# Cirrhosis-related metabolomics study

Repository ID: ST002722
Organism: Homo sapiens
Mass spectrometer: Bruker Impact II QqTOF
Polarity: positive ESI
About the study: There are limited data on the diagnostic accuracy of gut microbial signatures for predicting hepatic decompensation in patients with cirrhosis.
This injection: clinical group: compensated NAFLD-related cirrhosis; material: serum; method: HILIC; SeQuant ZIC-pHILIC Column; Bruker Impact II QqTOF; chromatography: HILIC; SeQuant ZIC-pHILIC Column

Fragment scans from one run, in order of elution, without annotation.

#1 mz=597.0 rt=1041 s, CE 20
105.0 Th / 13
187.0 Th / 33
269.0 Th / 100
270.0 Th / 6
351.0 Th / 5
433.0 Th / 37
434.0 Th / 4
515.0 Th / 35
516.0 Th / 5
597.0 Th / 9

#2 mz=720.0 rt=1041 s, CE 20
105.0 Th / 11
187.0 Th / 17
269.0 Th / 100
351.0 Th / 16
433.0 Th / 90
434.0 Th / 10
515.0 Th / 99
516.0 Th / 13
597.0 Th / 30
679.0 Th / 16

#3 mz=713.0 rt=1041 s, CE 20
105.0 Th / 12
187.0 Th / 18
269.0 Th / 100
351.0 Th / 18
419.0 Th / 21
433.0 Th / 70
501.0 Th / 20
515.0 Th / 68
597.0 Th / 16
665.0 Th / 13

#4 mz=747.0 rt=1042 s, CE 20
255.0 Th / 21
269.0 Th / 100
419.0 Th / 49
433.0 Th / 96
501.0 Th / 47
515.0 Th / 58
583.0 Th / 70
597.0 Th / 32
665.0 Th / 25
747.0 Th / 38

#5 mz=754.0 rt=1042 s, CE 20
187.0 Th / 16
269.0 Th / 100
351.0 Th / 20
419.0 Th / 14
433.0 Th / 89
501.0 Th / 32
515.0 Th / 97
597.0 Th / 22
665.0 Th / 11
679.0 Th / 18

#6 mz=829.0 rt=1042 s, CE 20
269.0 Th / 36
419.0 Th / 29
433.0 Th / 68
501.0 Th / 60
515.0 Th / 100
516.0 Th / 17
583.0 Th / 17
665.0 Th / 36
679.0 Th / 22
829.0 Th / 52

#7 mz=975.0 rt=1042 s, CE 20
269.0 Th / 34
433.0 Th / 44
515.0 Th / 100
597.0 Th / 31
679.0 Th / 29
761.0 Th / 20
843.0 Th / 37

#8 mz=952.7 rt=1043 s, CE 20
269.0 Th / 42
433.0 Th / 43
515.0 Th / 100
597.0 Th / 36
679.0 Th / 29
761.0 Th / 18
843.0 Th / 23
925.0 Th / 17

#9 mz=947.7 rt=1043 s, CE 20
269.0 Th / 50
433.0 Th / 68
501.0 Th / 17
515.0 Th / 100
516.0 Th / 15
597.0 Th / 36
679.0 Th / 33
761.0 Th / 19
843.0 Th / 25

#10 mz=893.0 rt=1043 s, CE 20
269.0 Th / 50
351.0 Th / 19
433.0 Th / 69
501.0 Th / 15
515.0 Th / 100
516.0 Th / 17
597.0 Th / 39
679.0 Th / 25
761.0 Th / 17
843.0 Th / 38

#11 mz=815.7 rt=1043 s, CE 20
187.0 Th / 13
269.0 Th / 81
351.0 Th / 15
433.0 Th / 77
515.0 Th / 100
516.0 Th / 14
597.0 Th / 34
679.0 Th / 22
761.0 Th / 20

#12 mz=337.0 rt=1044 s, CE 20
91.0 Th / 12
105.0 Th / 100
106.0 Th / 3
173.0 Th / 11
187.0 Th / 35
255.0 Th / 14
269.0 Th / 11

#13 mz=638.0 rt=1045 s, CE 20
105.0 Th / 17
187.0 Th / 25
269.0 Th / 100
270.0 Th / 6
351.0 Th / 11
433.0 Th / 61
434.0 Th / 7
515.0 Th / 51
516.0 Th / 8
597.0 Th / 17

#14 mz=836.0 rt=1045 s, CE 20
269.0 Th / 57
351.0 Th / 12
433.0 Th / 69
501.0 Th / 27
515.0 Th / 100
516.0 Th / 13
597.0 Th / 29
665.0 Th / 15
679.0 Th / 24
761.0 Th / 14

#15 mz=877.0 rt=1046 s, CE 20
269.0 Th / 55
433.0 Th / 59
501.0 Th / 23
515.0 Th / 100
516.0 Th / 16
597.0 Th / 38
679.0 Th / 29
747.0 Th / 14
761.0 Th / 19
843.0 Th / 18

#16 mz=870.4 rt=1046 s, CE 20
269.0 Th / 46
351.0 Th / 12
433.0 Th / 52
501.0 Th / 15
515.0 Th / 100
516.0 Th / 12
597.0 Th / 33
679.0 Th / 24
761.0 Th / 17
843.0 Th / 16

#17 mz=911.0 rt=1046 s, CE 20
269.0 Th / 31
433.0 Th / 55
501.0 Th / 53
515.0 Th / 100
583.0 Th / 25
597.0 Th / 35
665.0 Th / 22
679.0 Th / 28
747.0 Th / 29
911.0 Th / 48

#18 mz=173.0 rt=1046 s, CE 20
70.1 Th / 19
91.0 Th / 61
105.0 Th / 100

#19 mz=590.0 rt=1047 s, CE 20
105.0 Th / 24
187.0 Th / 35
255.0 Th / 14
269.0 Th / 100
270.0 Th / 7
351.0 Th / 10
419.0 Th / 14
433.0 Th / 38
501.0 Th / 18
515.0 Th / 32

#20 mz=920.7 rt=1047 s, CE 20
269.0 Th / 22
433.0 Th / 49
501.0 Th / 6
515.0 Th / 100
516.0 Th / 11
597.0 Th / 52
598.0 Th / 6
679.0 Th / 34
761.0 Th / 27
843.0 Th / 26

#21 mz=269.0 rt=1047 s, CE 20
105.0 Th / 100
106.0 Th / 5
187.0 Th / 26

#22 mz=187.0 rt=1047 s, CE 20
105.0 Th / 100

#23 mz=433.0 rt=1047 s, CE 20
105.0 Th / 100
187.0 Th / 61
269.0 Th / 61
270.0 Th / 3

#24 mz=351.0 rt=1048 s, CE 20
105.0 Th / 100
187.0 Th / 39
269.0 Th / 21

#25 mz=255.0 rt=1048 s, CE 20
91.0 Th / 25
105.0 Th / 100
173.0 Th / 4
187.0 Th / 5

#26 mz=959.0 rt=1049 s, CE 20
269.0 Th / 35
433.0 Th / 67
515.0 Th / 100
597.0 Th / 41
665.0 Th / 20
679.0 Th / 34
761.0 Th / 28
829.0 Th / 16
843.0 Th / 30
925.0 Th / 18

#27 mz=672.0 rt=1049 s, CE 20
105.0 Th / 13
187.0 Th / 22
255.0 Th / 11
269.0 Th / 100
351.0 Th / 15
419.0 Th / 15
433.0 Th / 60
501.0 Th / 24
515.0 Th / 49
665.0 Th / 9

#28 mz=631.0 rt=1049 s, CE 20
105.0 Th / 12
187.0 Th / 23
255.0 Th / 13
269.0 Th / 100
351.0 Th / 11
419.0 Th / 13
433.0 Th / 41
501.0 Th / 15
515.0 Th / 33
597.0 Th / 9

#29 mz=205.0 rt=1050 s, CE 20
105.0 Th / 100

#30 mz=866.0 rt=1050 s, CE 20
187.0 Th / 10
269.0 Th / 66
433.0 Th / 69
501.0 Th / 18
515.0 Th / 100
516.0 Th / 13
597.0 Th / 39
679.0 Th / 22
761.0 Th / 16
843.0 Th / 19

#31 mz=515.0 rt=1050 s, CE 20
105.0 Th / 42
187.0 Th / 74
188.0 Th / 3
269.0 Th / 100
270.0 Th / 6
351.0 Th / 9
433.0 Th / 34
434.0 Th / 5
515.0 Th / 11

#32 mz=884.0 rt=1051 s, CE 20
269.0 Th / 33
351.0 Th / 8
433.0 Th / 58
515.0 Th / 100
516.0 Th / 14
597.0 Th / 37
679.0 Th / 32
680.0 Th / 8
761.0 Th / 28
843.0 Th / 31

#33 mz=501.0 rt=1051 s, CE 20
105.0 Th / 46
173.0 Th / 9
187.0 Th / 64
255.0 Th / 35
269.0 Th / 100
270.0 Th / 5
337.0 Th / 8
351.0 Th / 10
419.0 Th / 26
433.0 Th / 19

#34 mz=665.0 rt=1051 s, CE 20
187.0 Th / 11
255.0 Th / 25
269.0 Th / 100
351.0 Th / 16
419.0 Th / 31
433.0 Th / 41
501.0 Th / 65
515.0 Th / 46
583.0 Th / 10
665.0 Th / 22

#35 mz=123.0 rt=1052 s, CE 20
81.0 Th / 100

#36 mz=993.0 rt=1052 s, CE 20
433.0 Th / 38
501.0 Th / 47
515.0 Th / 88
597.0 Th / 33
665.0 Th / 51
679.0 Th / 56
747.0 Th / 34
829.0 Th / 63
843.0 Th / 27
993.0 Th / 100

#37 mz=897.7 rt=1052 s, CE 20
269.0 Th / 42
351.0 Th / 16
433.0 Th / 61
515.0 Th / 100
516.0 Th / 16
597.0 Th / 37
598.0 Th / 13
679.0 Th / 30
761.0 Th / 27
843.0 Th / 25

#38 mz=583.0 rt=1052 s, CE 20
105.0 Th / 20
187.0 Th / 31
255.0 Th / 32
269.0 Th / 100
270.0 Th / 7
351.0 Th / 5
419.0 Th / 30
433.0 Th / 29
501.0 Th / 29
515.0 Th / 13

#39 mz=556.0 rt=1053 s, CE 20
105.0 Th / 37
187.0 Th / 46
269.0 Th / 100
270.0 Th / 7
351.0 Th / 8
433.0 Th / 37
434.0 Th / 5
515.0 Th / 31
516.0 Th / 5

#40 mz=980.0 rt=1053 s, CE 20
269.0 Th / 53
433.0 Th / 55
515.0 Th / 100
516.0 Th / 18
597.0 Th / 46
679.0 Th / 43
761.0 Th / 23
843.0 Th / 31

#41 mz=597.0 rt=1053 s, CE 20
105.0 Th / 15
187.0 Th / 35
269.0 Th / 100
270.0 Th / 6
351.0 Th / 5
433.0 Th / 38
434.0 Th / 4
515.0 Th / 28
516.0 Th / 4
597.0 Th / 6

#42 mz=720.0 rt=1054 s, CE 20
105.0 Th / 12
187.0 Th / 21
269.0 Th / 100
351.0 Th / 16
433.0 Th / 90
434.0 Th / 9
515.0 Th / 89
516.0 Th / 13
597.0 Th / 32
679.0 Th / 19

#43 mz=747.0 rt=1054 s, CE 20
269.0 Th / 94
351.0 Th / 22
419.0 Th / 48
433.0 Th / 100
501.0 Th / 44
515.0 Th / 61
583.0 Th / 54
597.0 Th / 33
665.0 Th / 17
747.0 Th / 30

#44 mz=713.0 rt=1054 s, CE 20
105.0 Th / 13
187.0 Th / 17
255.0 Th / 12
269.0 Th / 100
351.0 Th / 16
419.0 Th / 16
433.0 Th / 77
501.0 Th / 26
515.0 Th / 71
597.0 Th / 21

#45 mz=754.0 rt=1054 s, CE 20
187.0 Th / 17
269.0 Th / 96
351.0 Th / 15
419.0 Th / 18
433.0 Th / 76
501.0 Th / 30
515.0 Th / 100
516.0 Th / 14
597.0 Th / 26
679.0 Th / 19

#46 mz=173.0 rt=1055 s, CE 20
91.0 Th / 91
105.0 Th / 100

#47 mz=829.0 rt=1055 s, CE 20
269.0 Th / 33
419.0 Th / 27
433.0 Th / 74
501.0 Th / 56
515.0 Th / 100
583.0 Th / 17
597.0 Th / 16
665.0 Th / 48
679.0 Th / 24
829.0 Th / 56

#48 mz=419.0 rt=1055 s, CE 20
91.0 Th / 9
105.0 Th / 100
173.0 Th / 9
187.0 Th / 51
255.0 Th / 28
269.0 Th / 45

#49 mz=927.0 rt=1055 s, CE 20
269.0 Th / 20
433.0 Th / 51
515.0 Th / 100
516.0 Th / 16
597.0 Th / 50
598.0 Th / 8
679.0 Th / 37
761.0 Th / 30
843.0 Th / 26
925.0 Th / 39

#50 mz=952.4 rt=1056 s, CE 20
269.0 Th / 41
433.0 Th / 54
515.0 Th / 100
516.0 Th / 20
597.0 Th / 36
679.0 Th / 35
761.0 Th / 27
843.0 Th / 34
925.0 Th / 15

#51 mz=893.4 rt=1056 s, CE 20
269.0 Th / 66
351.0 Th / 19
433.0 Th / 81
501.0 Th / 15
515.0 Th / 100
516.0 Th / 17
597.0 Th / 54
679.0 Th / 42
761.0 Th / 24
843.0 Th / 28

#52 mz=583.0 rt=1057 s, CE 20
105.0 Th / 18
187.0 Th / 32
255.0 Th / 26
269.0 Th / 100
270.0 Th / 6
351.0 Th / 6
419.0 Th / 32
433.0 Th / 28
501.0 Th / 26
515.0 Th / 13

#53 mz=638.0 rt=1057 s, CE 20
105.0 Th / 15
187.0 Th / 28
269.0 Th / 100
270.0 Th / 7
351.0 Th / 12
433.0 Th / 59
434.0 Th / 7
515.0 Th / 56
516.0 Th / 7
597.0 Th / 19

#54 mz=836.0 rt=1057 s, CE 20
269.0 Th / 46
433.0 Th / 50
501.0 Th / 28
515.0 Th / 100
516.0 Th / 12
597.0 Th / 24
665.0 Th / 13
679.0 Th / 26
761.0 Th / 13
829.0 Th / 12

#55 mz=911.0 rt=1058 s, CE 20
269.0 Th / 35
433.0 Th / 54
501.0 Th / 44
515.0 Th / 100
583.0 Th / 35
597.0 Th / 32
665.0 Th / 20
679.0 Th / 19
747.0 Th / 21
911.0 Th / 58

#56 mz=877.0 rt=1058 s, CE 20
269.0 Th / 53
433.0 Th / 75
501.0 Th / 33
515.0 Th / 100
597.0 Th / 30
679.0 Th / 30
747.0 Th / 18
761.0 Th / 24
829.0 Th / 17
843.0 Th / 17

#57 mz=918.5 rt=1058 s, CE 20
269.0 Th / 37
433.0 Th / 59
501.0 Th / 11
515.0 Th / 100
516.0 Th / 14
597.0 Th / 36
679.0 Th / 31
761.0 Th / 16
829.0 Th / 13
843.0 Th / 26

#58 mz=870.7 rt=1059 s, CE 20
269.0 Th / 57
433.0 Th / 63
501.0 Th / 13
515.0 Th / 100
516.0 Th / 12
597.0 Th / 29
679.0 Th / 35
761.0 Th / 15
843.0 Th / 17

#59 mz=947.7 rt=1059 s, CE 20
269.0 Th / 56
433.0 Th / 72
501.0 Th / 17
515.0 Th / 100
597.0 Th / 42
679.0 Th / 37
761.0 Th / 26
843.0 Th / 29
925.0 Th / 16

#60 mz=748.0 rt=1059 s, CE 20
255.0 Th / 22
269.0 Th / 100
351.0 Th / 25
419.0 Th / 41
433.0 Th / 91
501.0 Th / 51
515.0 Th / 52
583.0 Th / 47
597.0 Th / 29
665.0 Th / 18
